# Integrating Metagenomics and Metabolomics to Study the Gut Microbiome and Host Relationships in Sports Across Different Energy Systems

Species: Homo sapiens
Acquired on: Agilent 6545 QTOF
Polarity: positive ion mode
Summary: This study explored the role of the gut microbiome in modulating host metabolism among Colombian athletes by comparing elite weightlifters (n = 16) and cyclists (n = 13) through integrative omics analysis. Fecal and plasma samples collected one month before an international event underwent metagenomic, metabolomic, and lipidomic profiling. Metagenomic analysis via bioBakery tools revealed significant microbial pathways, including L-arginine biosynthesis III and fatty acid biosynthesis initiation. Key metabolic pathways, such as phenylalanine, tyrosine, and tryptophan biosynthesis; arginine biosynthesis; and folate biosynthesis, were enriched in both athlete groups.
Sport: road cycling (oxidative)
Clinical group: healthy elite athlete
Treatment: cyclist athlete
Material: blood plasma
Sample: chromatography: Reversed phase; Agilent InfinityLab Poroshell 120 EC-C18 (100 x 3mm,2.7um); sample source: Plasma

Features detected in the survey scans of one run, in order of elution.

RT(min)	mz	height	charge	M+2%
0.67	88.040	6.8e3	-	-
0.67	915.227	6.3e3	1	-
0.67	609.148	4.6e3	1	-
0.67	324.001	4.2e3	-	-
0.67	123.044	3.9e3	-	-
0.67	607.161	3.0e3	1	-
0.67	287.055	2.7e3	-	-
0.67	203.103	2.6e3	-	-
0.67	146.045	2.6e3	-	-
0.67	162.079	1.9e3	-	-
0.67	383.966	1.8e3	-	-
0.67	115.079	1.8e3	-	-
0.67	115.089	1.6e3	-	-
0.67	966.155	1.5e3	-	-
0.67	1021.057	1.5e3	-	-
0.67	663.091	1.4e3	-	-
0.67	243.065	1.4e3	-	-
0.67	939.196	1.4e3	-	-
0.67	77.039	1.3e3	-	-
0.67	899.251	1.3e3	-	-
0.67	585.186	1.3e3	-	-
0.67	70.066	1.2e3	-	-
0.67	674.066	1.1e3	-	-
0.67	154.011	1.1e3	-	-
0.69	134.045	6.4e3	-	-
0.69	901.239	6.1e3	1	-
0.69	928.195	4.8e3	1	-
0.69	133.091	4.0e3	-	-
0.69	142.050	3.3e3	-	-
0.69	1005.082	2.6e3	1	-
0.69	133.101	2.5e3	-	-
0.69	342.015	2.5e3	-	-
0.69	636.105	2.4e3	1	-
0.69	143.082	2.0e3	-	-
0.69	115.070	1.9e3	-	-
0.69	261.058	1.9e3	-	-
0.69	162.090	1.8e3	-	-
0.69	258.030	1.8e3	-	-
0.69	950.175	1.7e3	1	-
0.69	351.014	1.6e3	-	-
0.69	295.135	1.4e3	-	-
0.69	114.972	1.4e3	-	-
0.69	130.074	1.4e3	-	-
0.69	647.096	1.0e3	-	-
0.70	235.093	7.2e3	-	-
0.70	983.103	6.7e3	-	-
0.70	86.078	4.8e3	-	-
0.70	189.087	3.6e3	-	-
0.70	339.974	2.4e3	-	-
0.70	872.184	2.2e3	1	-
0.70	641.108	2.1e3	1	-
0.70	289.061	1.5e3	-	-
0.70	302.055	1.3e3	-	-
0.70	712.995	1.3e3	-	-
0.70	55.042	1.1e3	-	-
0.72	349.018	3.1e3	-	-
0.72	129.066	2.5e3	-	-
0.72	111.092	1.8e3	-	-
0.72	60.045	1.7e3	-	-
0.72	136.931	1.4e3	-	-
0.72	177.088	1.3e3	-	-
0.72	689.017	1.1e3	-	-
0.73	98.984	5.9e3	-	-
0.73	662.060	2.2e3	1	-
0.73	100.039	2.1e3	-	-
0.73	97.076	1.9e3	-	-
0.73	231.057	1.7e3	-	-
0.73	158.963	1.5e3	-	-
0.73	1081.077	1.4e3	-	-
0.73	271.051	1.3e3	-	-
0.73	111.055	1.2e3	-	-
0.73	580.094	1.1e3	-	-
0.75	243.006	5.0e3	-	-
0.75	984.107	4.7e3	1	20
0.75	691.013	3.5e3	-	-
0.75	174.009	2.6e3	-	-
0.75	647.020	1.8e3	1	-
0.75	788.987	1.5e3	-	-
0.77	692.018	4.5e3	1	30
0.77	640.106	3.4e3	-	-
0.77	229.999	2.0e3	-	-
0.77	350.017	1.3e3	-	-
0.77	142.991	1.2e3	-	-
0.78	130.086	4.9e3	-	-
0.78	161.088	4.6e3	-	-
0.78	284.080	2.9e3	-	-
0.78	368.997	1.6e3	-	-
0.78	238.076	1.6e3	-	-
0.78	344.014	1.6e3	-	-
0.78	199.017	1.4e3	-	-
0.78	84.960	1.4e3	-	-
0.78	130.966	1.3e3	-	-
0.78	102.091	1.3e3	-	-
0.78	187.018	1.1e3	-	-
0.80	224.128	6.3e3	-	-
0.80	112.100	5.2e3	-	-
0.80	241.154	4.8e3	1	-
0.80	133.031	4.7e3	-	-
0.80	85.029	4.6e3	-	-
0.80	130.050	4.1e3	-	-
